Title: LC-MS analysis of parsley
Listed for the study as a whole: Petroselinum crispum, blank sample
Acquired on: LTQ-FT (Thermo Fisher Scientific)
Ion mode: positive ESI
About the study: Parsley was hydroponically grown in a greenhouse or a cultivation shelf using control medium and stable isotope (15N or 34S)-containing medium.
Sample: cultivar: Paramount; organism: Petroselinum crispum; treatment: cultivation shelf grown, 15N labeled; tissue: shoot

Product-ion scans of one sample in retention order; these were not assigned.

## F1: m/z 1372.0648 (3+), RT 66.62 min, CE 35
MZ,int
1817.9402,100
1212.1279,96
1816.9569,31
1262.9154,27
1262.0576,24
1667.6027,17
1245.9106,16
1420.5653,11
1319.6917,10
1233.7123,9
1246.6615,8
1197.9862,7
1205.9961,7
1478.0551,6
1666.6754,6
1477.3877,6
1312.4070,5
1197.2980,5
1869.2200,5
1168.4449,5
1551.9536,4
1551.1453,4

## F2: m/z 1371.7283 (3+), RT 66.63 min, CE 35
MZ,int
1817.6980,100
1211.9530,97
1816.8103,69
1262.5076,44
1246.0179,26
1261.5763,22
1667.4506,18
1318.5377,13
1419.8812,12
1420.6686,10
1867.7756,10
1868.7462,10
1245.3215,10
1211.1333,9
1666.5641,9
1477.6774,9
1319.5066,9
1168.1279,9
1205.9912,9
1353.0479,8
1197.6570,8
1551.2247,7

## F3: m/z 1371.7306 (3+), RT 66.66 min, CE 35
MZ,int
1211.9276,100
1817.6716,95
1816.7664,65
1261.9622,48
1245.9585,29
1666.7350,16
1262.9197,15
1667.5695,12
1477.6234,11
1319.0398,11
1233.0157,10
1353.2272,9
1196.9509,9
1211.1753,9
1420.4047,9
1206.0547,8
1551.4266,8
1419.7917,7
1168.4231,7
1311.8296,7
1724.2760,6
1476.7391,6

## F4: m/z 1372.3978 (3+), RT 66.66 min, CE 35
MZ,int
1817.8284,100
1212.4185,89
1818.7321,49
1246.4302,33
1667.9861,27
1262.7877,26
1262.1438,17
1263.4722,17
1421.2377,16
1816.9611,11
1319.7744,10
1197.7319,9
1478.1083,9
1609.9988,8
1211.6306,8
1420.2306,8
1318.8960,7
1868.8617,7
1552.0599,7
1233.5068,7
1869.6451,6
579.5583,6

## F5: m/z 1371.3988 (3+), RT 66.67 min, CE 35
MZ,int
1817.2858,100
1211.7012,97
1816.3890,62
1261.8542,45
1245.7031,35
1666.6576,23
1262.6675,19
1477.1639,15
1197.4949,15
1318.9392,14
1317.6926,13
1667.5793,12
1233.0442,12
1353.0205,12
1419.6582,10
1609.0698,10
1420.4288,10
1205.6798,10
1261.0043,9
1807.9172,9
1868.3622,9
1196.5129,8

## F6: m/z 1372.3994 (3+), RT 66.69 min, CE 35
MZ,int
1817.7389,100
1212.6470,67
1818.6656,50
1211.9532,35
1246.4070,26
1262.7717,24
1262.0450,23
1668.1625,17
1263.4701,15
1478.0068,14
1667.4028,12
1869.3400,11
1197.6429,9
1319.4553,9
1420.1411,8
1420.8402,8
1233.9001,6
1551.5629,6
1318.2825,6
1421.5841,6
1350.9879,6
579.5271,6

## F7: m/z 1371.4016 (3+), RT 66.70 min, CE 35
MZ,int
1816.9572,100
1211.9546,47
1211.3220,37
1261.9202,32
1817.8409,27
1245.7634,25
1666.9070,20
1419.7539,15
1816.0841,12
1261.1357,11
1262.8434,11
1197.1182,9
1477.0620,9
1867.9930,7
1319.0305,7
1233.3203,7
1205.4404,7
1807.7278,7
1550.7374,6
1232.4082,6
1420.5839,6
1768.2003,5

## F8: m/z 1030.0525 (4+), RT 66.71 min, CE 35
MZ,int
1383.9103,100
1013.6582,94
1017.8789,76
1091.8845,68
1228.8645,58
923.0441,54
1168.4894,53
1384.9393,51
1169.0945,48
1228.1565,42
1141.7021,42
1227.4448,42
966.4095,41
923.8533,40
890.3209,39
889.4875,38
1012.9099,36
925.5490,31
982.4091,30
1075.2545,30
983.2433,30
967.5377,29

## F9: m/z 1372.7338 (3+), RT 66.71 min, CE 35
MZ,int
1212.7571,100
1818.7740,95
1817.9172,75
1246.7642,28
1263.4392,26
1262.7261,22
1667.7682,19
1668.7297,16
1212.0078,14
1869.3351,13
1320.0111,11
1610.1659,10
1262.0847,10
1246.0815,10
1477.8706,10
1478.5947,9
1206.6571,9
1420.7784,9
1421.5326,9
1284.6652,9
1197.5159,8
1351.4879,8

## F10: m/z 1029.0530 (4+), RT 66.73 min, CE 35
MZ,int
1227.4814,100
1012.9928,87
1383.5636,79
922.8572,44
1017.1992,41
1091.3677,37
1384.5280,36
1141.4478,30
1228.4248,27
917.1471,26
1092.2537,26
916.2852,25
966.3318,24
830.1371,19
999.0984,18
999.7856,18
1198.7772,18
1277.9235,18
1013.9871,15
994.6351,13
780.4351,13
1008.4987,12

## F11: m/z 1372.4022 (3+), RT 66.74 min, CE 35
MZ,int
1817.8290,100
1212.6703,44
1262.5978,39
1212.0037,33
1818.7810,33
1246.4523,21
1668.1576,14
1197.7905,10
1263.4962,10
1478.0897,9
1609.7040,7
1320.1008,7
1206.6145,7
1816.7899,7
1319.3479,7
1420.8384,7
1667.4545,7
1552.0974,6
1421.4469,6
1233.8652,6
1420.2277,6
1477.2147,6

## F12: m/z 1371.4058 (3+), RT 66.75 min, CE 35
MZ,int
1817.2521,100
1211.7554,87
1262.0088,37
1816.3768,37
1245.8892,19
1666.8094,19
1318.9436,12
1477.1198,11
1245.2252,11
1210.9463,11
1262.6599,10
1420.4706,9
1867.6078,8
1419.6440,7
1197.2661,7
1609.1605,7
1260.9983,7
1317.6331,7
1551.2930,7
1167.7833,6
1349.9174,6
1868.3131,6

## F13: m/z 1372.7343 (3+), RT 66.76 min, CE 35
MZ,int
1212.6523,100
1818.7875,82
1817.8580,78
1262.5906,34
1263.4299,25
1246.2559,21
1667.8267,18
1246.9399,15
1668.7107,13
1477.7048,10
1421.6798,10
1420.8593,10
1868.8910,9
1233.6123,9
1197.6321,8
1609.8226,7
1319.8672,7
1869.7634,7
1319.0856,7
579.5194,7
1552.1213,7
1234.4210,7

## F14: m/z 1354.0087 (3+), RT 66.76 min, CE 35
MZ,int
1490.3434,100
1632.9762,68
1383.2007,66
1633.7919,44
1432.7267,40
1433.6837,29
1489.6202,28
793.2793,22
1193.3845,18
1293.5085,17
1061.3453,15
1384.2203,14
1707.3715,13
1226.6160,13
1491.3361,10
1060.0339,7
1138.5297,7
1079.0315,7
1174.8596,6
791.3302,6
1167.2638,5
1274.4984,5

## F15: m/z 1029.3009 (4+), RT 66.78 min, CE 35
MZ,int
1013.3522,100
1227.3618,75
1383.3241,69
923.1852,63
1384.2002,60
1141.7596,59
1012.6689,53
1228.2186,50
1091.5562,38
830.0968,29
922.2775,26
1017.1392,25
1090.8694,25
966.1267,25
1168.7775,24
860.0164,22
1018.1062,22
916.9053,21
1142.7384,20
1277.6083,20
858.6925,18
1198.9598,15

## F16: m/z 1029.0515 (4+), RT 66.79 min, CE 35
MZ,int
1013.3477,100
1227.6838,82
1383.3673,63
830.6094,58
1017.6917,58
1012.7117,52
1141.6779,45
1091.6207,42
922.6195,40
1384.3453,39
829.9066,36
1226.7922,35
1197.9500,35
1140.7515,32
1090.6824,28
981.5046,27
1008.5337,25
964.8704,22
999.2159,21
867.8145,21
966.5703,18
673.9230,16

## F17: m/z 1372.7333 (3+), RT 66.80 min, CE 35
MZ,int
1818.3611,100
1212.7222,58
1262.8132,16
1263.5754,16
1246.6890,16
1667.7776,12
1212.0067,10
1420.7128,9
1262.1450,8
1668.6757,8
1869.3010,8
1319.6674,6
1477.7572,6
1197.5862,6
1817.0931,6
1206.6273,6
1421.6681,5
1198.4600,5
1552.0688,5
1233.8906,5
1478.4246,4
1320.4628,4

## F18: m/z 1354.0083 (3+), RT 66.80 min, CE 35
MZ,int
1490.2079,100
1383.3611,71
1633.4777,69
1489.4614,56
1433.6472,48
1061.2429,42
1765.2277,38
1382.4752,37
1632.8250,35
1490.8953,34
1293.3979,30
1634.1991,22
1432.6810,21
792.0817,17
1091.6714,16
1877.4207,15
793.4540,13
1624.3116,12
1193.3960,12
1062.3303,12
765.1589,11
1079.3353,11

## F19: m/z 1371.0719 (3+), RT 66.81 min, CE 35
MZ,int
1816.7948,100
1211.1810,53
1815.7701,38
1261.5881,35
1211.8152,32
1245.3800,23
1262.3789,18
1197.2130,14
1476.5050,11
1666.5121,11
1419.5801,10
1817.8998,10
1318.8911,10
1867.8837,9
1233.2206,9
1317.2341,8
1352.8838,8
1205.5825,7
1866.9784,6
1767.4843,6
1609.1281,6
1665.7563,6

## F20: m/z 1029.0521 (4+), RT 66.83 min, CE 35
MZ,int
1013.1698,100
1383.9320,69
1017.8176,60
1226.9973,55
1141.5815,51
1227.7690,41
922.7571,37
1091.6350,36
1008.8270,33
1132.1075,28
915.5164,28
1092.4946,27
1009.8735,23
1212.1624,21
830.5377,20
965.8862,20
1090.8776,19
1198.8477,19
1228.8838,18
1001.8857,18
1015.2732,18
1384.6602,18

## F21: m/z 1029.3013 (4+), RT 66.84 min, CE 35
MZ,int
1013.0082,100
1383.9988,74
922.8706,70
1228.3827,63
1008.8804,53
966.2424,45
1141.8563,42
1091.9882,40
1017.7864,36
1091.3269,34
916.8018,34
1277.6473,29
1212.3691,28
999.7546,28
1384.7919,26
1227.6694,26
1226.9601,25
780.7518,23
624.3075,21
863.9471,20
1246.6372,19
1195.4166,16

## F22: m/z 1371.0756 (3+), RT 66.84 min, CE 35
MZ,int
1211.4944,100
1816.5248,76
1817.2997,47
1261.5347,43
1815.8969,28
1666.7451,26
1245.6354,26
1420.0734,18
1476.5277,16
1262.4657,15
1867.4465,15
1550.7194,12
1419.0529,12
1210.7598,11
1311.4890,11
1318.4641,10
1608.3477,10
1197.3751,10
1167.8827,7
1244.9567,7
1352.5648,7
1341.3491,7

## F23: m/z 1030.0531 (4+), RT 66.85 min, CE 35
MZ,int
889.6942,100
1013.4232,92
1169.3105,74
982.6367,72
1197.9993,58
1075.8973,58
1383.6681,53
1384.5361,50
1017.7494,47
1168.5464,42
1141.5265,38
1227.9065,37
1228.7134,34
1000.0020,33
923.2820,33
1385.5487,31
1142.3655,29
916.6376,28
860.4246,28
1132.3628,28
1282.9000,27
1092.3861,26

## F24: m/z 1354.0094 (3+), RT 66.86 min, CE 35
MZ,int
1633.1338,100
1490.0769,88
1490.9901,53
1433.2004,38
1383.4427,31
1634.0276,24
1060.5410,13
1433.9197,10
1061.4011,10
1091.2372,10
793.1030,8
1138.8760,7
1099.6134,7
1294.3260,6
792.3957,6
1382.5142,6
1876.5590,5
1765.2000,5
1540.6602,5
1632.1573,4
1033.4973,4
1583.9213,4

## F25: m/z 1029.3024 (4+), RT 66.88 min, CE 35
MZ,int
1227.7723,100
1383.5259,98
1013.1168,92
923.1387,88
966.1487,78
1092.2793,64
1091.4786,53
982.5389,50
1384.4043,49
1142.5598,44
830.3773,44
994.4327,43
1141.2566,39
1168.8381,37
889.2196,36
1228.8109,29
1347.4374,28
907.8007,27
1013.8306,26
915.8494,25
916.5927,25
775.8156,25

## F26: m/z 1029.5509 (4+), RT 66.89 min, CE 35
MZ,int
1168.3879,100
889.3625,40
1013.2126,31
982.9460,23
1013.9883,22
1141.6721,21
1091.1184,20
1384.0674,17
1075.6902,17
1228.2856,15
1008.7188,14
1132.6941,14
1197.9365,13
1282.2034,13
1227.4373,12
1383.1694,12
968.3713,12
860.1689,12
1089.9087,11
1198.9254,10
1139.5461,10
1262.9795,10

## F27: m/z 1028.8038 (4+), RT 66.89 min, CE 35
MZ,int
1383.9670,100
1008.3484,92
1017.1763,77
1227.7356,75
1012.8329,69
674.3040,46
1091.8827,46
956.3113,45
984.3524,45
990.3380,44
1612.4137,38
969.4165,36
665.3801,32
1427.7717,31
922.5331,31
1597.9269,29
1225.0587,29
1254.7126,28
1364.5927,28
1226.5270,27
999.4329,26
1345.3444,26

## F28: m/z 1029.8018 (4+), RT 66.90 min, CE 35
MZ,int
1168.4556,100
982.3411,51
1282.4612,50
983.3540,49
1197.5505,46
1091.8805,43
1169.4114,42
1013.4233,41
889.5677,39
1075.1394,38
1075.8920,36
860.4839,32
925.3217,32
1227.6710,28
1384.0677,25
1132.2324,23
1090.1677,21
1262.1201,20
923.4277,20
1283.2217,20
1133.2014,19
1263.6222,19

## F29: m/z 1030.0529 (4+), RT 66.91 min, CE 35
MZ,int
1168.9475,100
1076.0990,61
982.3921,57
1384.4429,48
1075.4091,43
890.0929,41
889.3506,40
1227.6995,37
1283.0300,34
983.1385,32
1168.0737,31
1383.6713,30
1091.7949,28
1262.5815,27
1263.3894,26
786.6072,26
1014.1028,26
1141.6755,25
1169.6293,24
1197.4791,24
1013.1399,23
1008.9856,23

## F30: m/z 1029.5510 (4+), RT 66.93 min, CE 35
MZ,int
982.4841,100
1075.6492,89
1227.3484,81
1168.1885,79
1017.8224,76
1132.7561,71
1197.7218,56
1142.1274,55
1262.5153,53
1141.3257,52
923.3131,51
1091.2244,50
1012.8418,50
775.3585,49
1008.7533,49
1228.3168,46
1384.3687,43
1282.1432,42
983.5255,42
967.0565,41
860.2233,40
1092.2151,39

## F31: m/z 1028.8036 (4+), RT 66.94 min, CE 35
MZ,int
1013.1118,100
966.0571,45
1018.3909,27
1089.2859,27
1228.0410,27
1314.3082,26
1012.4292,25
1141.3569,25
1254.6990,24
830.1689,23
1015.5441,19
998.7524,19
846.5857,18
1363.8605,18
916.5687,18
1010.7676,17
1017.1428,17
944.9916,16
1168.2404,16
1083.2953,15
1277.2446,15
1089.9843,14

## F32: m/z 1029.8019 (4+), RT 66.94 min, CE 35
MZ,int
1168.1577,100
1169.0177,92
1132.5111,92
983.0466,90
1075.7623,82
982.1304,66
889.2379,54
1198.3247,51
1017.3127,51
1282.3433,51
890.0192,48
1262.4492,47
925.8080,42
1212.5471,38
1384.2247,36
1383.5524,35
775.3083,34
1263.3572,34
860.3546,31
1013.1440,29
1009.1470,26
1010.0273,26

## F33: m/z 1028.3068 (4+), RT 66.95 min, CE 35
MZ,int
1012.7083,100
1009.9064,84
1333.5403,63
1399.8496,63
1383.6476,61
553.3466,59
801.3999,57
940.5809,53
1014.5540,47
1227.0247,44
1277.0918,44
1532.7318,44
1231.9591,44
780.0546,42
865.7535,42
1280.7363,40
815.0992,40
858.1323,40
1092.6056,37
1300.7706,37
985.6555,35
871.4412,33

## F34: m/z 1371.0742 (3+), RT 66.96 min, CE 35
MZ,int
1816.7330,100
1211.4457,54
1261.9534,25
1666.5969,15
1419.6566,13
1245.3906,13
1261.0566,13
1867.2587,11
1210.5885,9
1815.6237,9
1319.5376,8
1476.6715,7
1196.7935,7
1317.7034,6
1318.5669,6
1311.5787,6
1262.8071,5
1420.5397,5
1168.0020,5
1205.2180,5
1232.4718,5
1418.5492,5

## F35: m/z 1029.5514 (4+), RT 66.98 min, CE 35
MZ,int
1168.4187,100
982.8276,68
1013.4036,53
1075.0928,52
889.5164,51
1262.4937,51
1169.2281,44
775.3148,42
1197.6760,42
922.9028,40
786.7690,39
1091.5295,34
1092.2587,33
1227.2830,29
1281.9180,26
982.1232,26
966.4521,23
1227.9099,22
923.9755,20
1131.8457,19
860.8885,19
1017.2878,19

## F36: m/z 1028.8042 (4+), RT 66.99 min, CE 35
MZ,int
1012.6763,100
1226.8424,57
1383.4375,42
1092.0261,36
1277.3724,29
830.4611,28
1211.1301,27
994.7146,23
866.4851,19
614.1017,18
1131.5574,18
1141.3091,18
1017.4717,17
907.4813,17
868.4194,16
967.0359,15
1282.3330,15
1008.5295,15
1228.2513,15
1167.8486,15
1156.8204,14
898.9258,14

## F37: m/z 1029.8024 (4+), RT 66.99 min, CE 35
MZ,int
1168.5376,100
1075.5515,97
982.7092,87
889.7729,79
1262.8296,76
1282.8472,57
860.3696,50
1169.4917,35
1198.2878,34
1197.5593,32
1009.3276,32
775.3386,31
888.8303,29
925.8079,26
982.0330,25
1383.8625,23
922.7399,20
1132.4185,20
786.1515,19
1093.2478,18
776.7939,18
1277.4432,18

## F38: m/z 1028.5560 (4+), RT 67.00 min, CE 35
MZ,int
1090.9230,100
957.7368,82
966.4680,69
1383.4569,63
1191.6519,59
1015.1111,55
624.4327,55
868.0706,53
629.3748,47
913.4414,45
922.5515,43
1484.8148,40
673.6652,40
1157.1687,39
1017.0024,39
685.0857,35
952.4680,35
493.3219,33
1355.0781,31
1130.5504,27
915.1956,25
967.1121,25

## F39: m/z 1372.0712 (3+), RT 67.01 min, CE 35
MZ,int
1817.6667,100
1212.1677,62
1262.1106,20
1667.6349,18
1262.8953,16
1245.8983,13
1420.6021,8
1246.5544,7
1868.9286,6
1319.8892,5
1168.5089,5
1609.2885,5
1311.9880,5
1233.7628,4
1197.0938,4
1610.1064,4
1551.9574,4
579.4716,4
1233.1139,4
1808.8586,4
1478.0441,4
1419.7710,4

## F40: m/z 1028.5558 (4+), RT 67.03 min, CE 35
MZ,int
1012.5835,100
984.7437,66
1156.8735,58
1408.7395,56
879.4894,47
1166.6790,38
830.1621,36
822.4990,36
923.0669,35
1384.2169,35
981.6780,33
951.1246,33
841.4940,32
1047.8213,31
959.3589,31
1227.4788,29
907.2999,29
862.3960,27
966.7346,27
877.7961,27
836.1993,22
1272.5123,22

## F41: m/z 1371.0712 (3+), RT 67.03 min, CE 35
MZ,int
1211.9744,100
1817.7167,99
1816.8705,82
1262.4918,43
1245.9148,29
1477.0592,23
1667.3246,23
1420.1674,23
1261.6433,21
1211.2090,17
1319.1499,16
1609.4891,12
1197.0737,11
1868.8124,10
1666.4379,9
1317.9156,8
1233.0570,8
1816.0632,7
1312.0571,7
1808.6022,7
1867.9553,7
579.4805,7

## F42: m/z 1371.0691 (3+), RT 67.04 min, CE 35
MZ,int
1817.4203,100
1212.1509,100
1818.2893,59
1262.8735,32
1262.0686,30
1246.1692,28
1667.3168,19
1816.5433,14
1319.6783,13
1668.2599,11
1420.4750,10
1868.4132,10
1205.9666,10
1197.0980,9
1477.7990,8
1318.1949,8
1476.9452,8
1233.0533,7
1421.1401,7
1198.0068,7
1551.6140,7
1233.9746,7

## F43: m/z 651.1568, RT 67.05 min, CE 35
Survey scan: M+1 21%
MZ,int
271.1349,100
519.1650,67
565.0995,6
475.2471,4
403.1779,3
433.2240,3
632.5976,2

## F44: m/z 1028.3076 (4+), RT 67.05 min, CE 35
MZ,int
1012.4532,100
691.1686,43
1091.2491,39
924.7369,38
997.9028,26
984.8679,24
1165.4905,22
1227.6622,20
1010.2902,19
1452.2260,18
995.0872,18
916.1456,17
969.1201,17
921.8049,16
1241.7761,15
1288.2124,14
965.5206,14
1230.6692,13
1137.6537,13
1642.4773,12
1141.7100,12
991.4666,10

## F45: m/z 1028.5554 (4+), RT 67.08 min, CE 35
MZ,int
1189.3035,100
1383.7073,72
1226.6208,69
1409.4070,67
553.1986,64
903.9794,62
950.5814,55
896.8445,48
1012.6427,41
1006.0243,38
1416.3888,38
1259.2905,38
1230.7366,36
1167.3613,36
517.6439,33
701.3909,33
714.8829,33
883.9174,31
826.6492,31
815.3982,31
878.3317,29
1074.4736,29

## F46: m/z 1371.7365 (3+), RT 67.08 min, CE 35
MZ,int
1211.8558,100
1817.6951,79
1816.8344,76
1261.9453,35
1246.0021,23
1667.3763,20
1262.8756,15
1477.2274,14
1867.9885,14
1319.5740,12
1420.1376,11
1233.3779,11
1197.2559,10
1551.0900,7
1609.6185,7
1608.7544,7
1318.6992,6
1868.7957,6
1420.7400,5
1245.3109,5
1311.8685,5
1205.4136,5

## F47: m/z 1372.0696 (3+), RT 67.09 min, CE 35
MZ,int
1817.5516,100
1818.2885,88
1212.4841,86
1211.8176,75
1816.8351,67
1263.0072,46
1262.1067,44
1246.3917,37
1667.3429,25
1477.6320,23
1421.0289,17
1319.6016,16
1668.1185,16
1420.1786,15
1197.1549,13
1609.7091,11
1868.3859,11
1233.4314,11
1353.4561,10
1168.8906,10
1551.2977,10
1318.5842,10

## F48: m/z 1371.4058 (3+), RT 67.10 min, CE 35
MZ,int
1817.2506,100
1211.8409,84
1816.2880,50
1261.9629,38
1245.9126,19
1477.0837,13
1419.6779,12
1319.1274,12
1210.8618,12
1261.0370,12
1205.5303,11
1317.9125,10
1667.3113,10
1666.6483,10
1262.8145,9
1867.8522,8
1196.7117,8
1245.1809,8
1232.5605,8
1551.2321,7
1233.6204,7
1608.7163,7

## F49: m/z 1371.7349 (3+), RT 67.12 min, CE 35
MZ,int
1817.4138,100
1212.0175,61
1262.5332,29
1245.7129,19
1261.5337,15
1816.2883,14
1667.6240,13
1211.2815,11
1420.4816,10
1233.1052,9
1666.8175,9
1609.1366,8
1477.5055,7
1419.6488,7
1205.9330,6
1197.2657,6
1551.0314,6
1867.8464,6
1319.0039,6
1317.8529,6
1808.4945,5
1353.3940,5

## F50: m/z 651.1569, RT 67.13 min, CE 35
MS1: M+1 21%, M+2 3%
MZ,int
271.1652,100
519.1490,65
565.0737,6
433.1832,6
475.2507,4

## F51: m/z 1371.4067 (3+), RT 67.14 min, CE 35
MZ,int
1816.9508,100
1211.7651,56
1262.2727,18
1261.5186,16
1245.5038,13
1420.2094,10
1210.9894,9
1667.1416,9
1666.4088,7
1318.8772,6
1352.8953,6
1868.2845,6
1205.4285,5
1476.8494,5
1551.1010,5
1263.1843,5
1609.0934,4
1233.6060,4
1197.7244,4
1818.3854,4
1197.1182,3
1246.1970,3

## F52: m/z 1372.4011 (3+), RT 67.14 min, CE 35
MZ,int
1818.0758,100
1212.1091,47
1212.8340,24
1246.5278,20
1262.7716,19
1262.0842,14
1816.9991,11
1263.5081,11
1667.9945,8
1667.2806,8
1477.8199,7
1319.6885,7
1668.6182,6
1233.9618,6
1420.8729,5
1477.0137,5
1552.1259,5
1206.4351,5
1197.7463,4
1478.6130,4
1420.2527,4
1868.8817,4

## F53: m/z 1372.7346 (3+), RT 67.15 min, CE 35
MZ,int
1212.7395,100
1817.9246,88
1818.7882,80
1262.6086,32
1246.6841,30
1263.4241,30
1421.1538,17
1212.0217,16
1667.8019,16
1668.6342,15
1869.4275,13
1319.5833,10
1206.6768,10
1478.6075,9
1320.6591,9
1197.5084,9
1477.7706,9
1609.8364,8
1198.4762,7
1233.8286,7
579.5338,7
1552.5865,6

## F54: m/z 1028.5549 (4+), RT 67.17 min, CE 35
MZ,int
1168.0831,100
888.0533,77
1162.1294,73
995.6265,63
829.4733,61
1090.8020,54
1227.6897,53
1384.8793,47
780.0209,47
1233.5911,46
1281.8232,45
1589.6454,41
902.6554,39
1556.9041,38
889.1521,37
1141.3793,37
1138.5461,35
1198.0920,33
1015.3768,33
1017.8572,32
765.6378,32
992.9008,31

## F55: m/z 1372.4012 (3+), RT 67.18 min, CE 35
MZ,int
1817.8562,100
1212.4333,87
1818.7653,34
1262.6260,32
1246.4137,22
1668.1876,19
1263.4877,15
1319.6445,10
1868.6818,10
1198.0509,10
1234.0096,9
1211.7046,9
1261.8578,9
1667.1969,9
1420.8744,7
1816.7640,7
1551.9069,6
1206.1443,6
1420.2015,6
1610.1113,6
1312.1823,5
1478.3925,5

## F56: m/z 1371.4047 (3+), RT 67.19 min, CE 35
MZ,int
1816.9885,100
1211.7432,88
1261.6521,38
1817.7626,34
1262.5560,28
1816.2738,27
1245.9447,20
1667.1338,17
1210.9646,12
1477.2091,10
1868.2303,10
1205.4321,9
1666.2875,9
1196.6884,9
1419.5826,9
1232.5066,9
1318.8245,8
1245.2643,8
1233.3279,8
1867.3373,8
1420.5601,8
1551.0321,7

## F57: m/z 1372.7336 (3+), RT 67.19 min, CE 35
MZ,int
1212.6851,100
1818.7545,86
1817.8420,80
1262.6145,34
1263.5184,29
1246.6934,27
1668.5592,17
1421.0948,14
1667.7230,13
1869.5295,13
1319.5688,12
1478.1239,12
1233.6062,11
1198.0568,10
1211.8445,10
1206.7557,8
1169.0769,8
1320.5143,8
1551.9427,7
1234.4760,7
1420.2164,7
1284.6213,7

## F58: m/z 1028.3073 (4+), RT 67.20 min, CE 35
MZ,int
834.1090,100
922.7789,100
1218.9635,71
965.4131,65
1261.9197,61
1088.6604,58
1010.0549,58
917.3376,55
1099.4009,52
1140.0261,52
1009.4015,49
1238.7964,45
673.7284,43
1285.1049,42
1329.3905,42
1197.6089,36
774.7677,36
536.7219,29

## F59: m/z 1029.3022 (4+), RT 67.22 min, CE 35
MZ,int
982.3835,100
1168.4138,78
1012.7231,44
890.6404,32
1261.3042,30
1075.2000,29
1212.3315,22
1206.6082,21
889.4612,19
1141.3188,17
1272.6230,16
966.1141,16
786.3984,15
1008.9376,14
1013.6084,13
1433.1754,12
1226.3577,12
1009.6042,12
1006.1919,11
1131.7668,10
1227.7324,10
1091.9866,10

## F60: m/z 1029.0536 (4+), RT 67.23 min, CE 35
MZ,int
904.4176,100
1013.5300,83
881.2338,53
1391.7700,52
984.5918,51
1210.7097,47
713.8633,44
1017.3015,41
1198.4297,40
947.5687,40
1551.1333,40
857.2468,38
923.0653,38
1203.9241,38
1197.7715,36
1132.6445,34
1211.7019,34
943.6805,32
1234.6437,32
1247.4202,30
1159.8191,30
841.4539,28

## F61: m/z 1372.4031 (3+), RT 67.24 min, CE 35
MZ,int
1818.3484,100
1212.6204,65
1817.3992,51
1262.9795,38
1211.9404,37
1246.5028,26
1667.8212,20
1262.1321,19
1420.6841,15
1478.0609,13
1197.5486,10
1869.2413,9
1320.0181,9
1609.7443,8
1234.0247,8
1319.1088,7
579.4816,7
1245.7781,6
1168.5305,6
1668.7802,6
1552.5970,6
1198.4515,5

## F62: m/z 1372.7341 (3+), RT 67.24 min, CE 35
MZ,int
1818.3666,100
1212.7061,57
1263.4308,18
1246.7742,14
1262.8044,14
1212.0100,11
1668.6722,10
1421.0555,9
1262.1538,8
1667.8564,8
1478.0078,7
1320.0444,7
1610.1200,6
1246.1407,6
1817.2083,5
1197.6851,5
1869.0936,5
1552.5616,5
1312.5875,5
1234.3384,4
1168.9756,4
579.6100,4

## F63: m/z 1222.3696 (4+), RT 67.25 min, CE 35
MZ,int
1491.1846,100
1485.4374,46
1441.9283,33
1407.9725,23
1274.7637,21
1491.9066,20
1269.0359,14
1370.2183,12
1268.1174,10
1062.4700,9
1063.6014,8
1479.3333,7
1114.3455,6
1274.1625,6
1143.7639,5
413.4378,5
561.4756,5
1090.1241,5
1358.6792,4
1176.2090,4
1203.5763,4
1196.1428,4
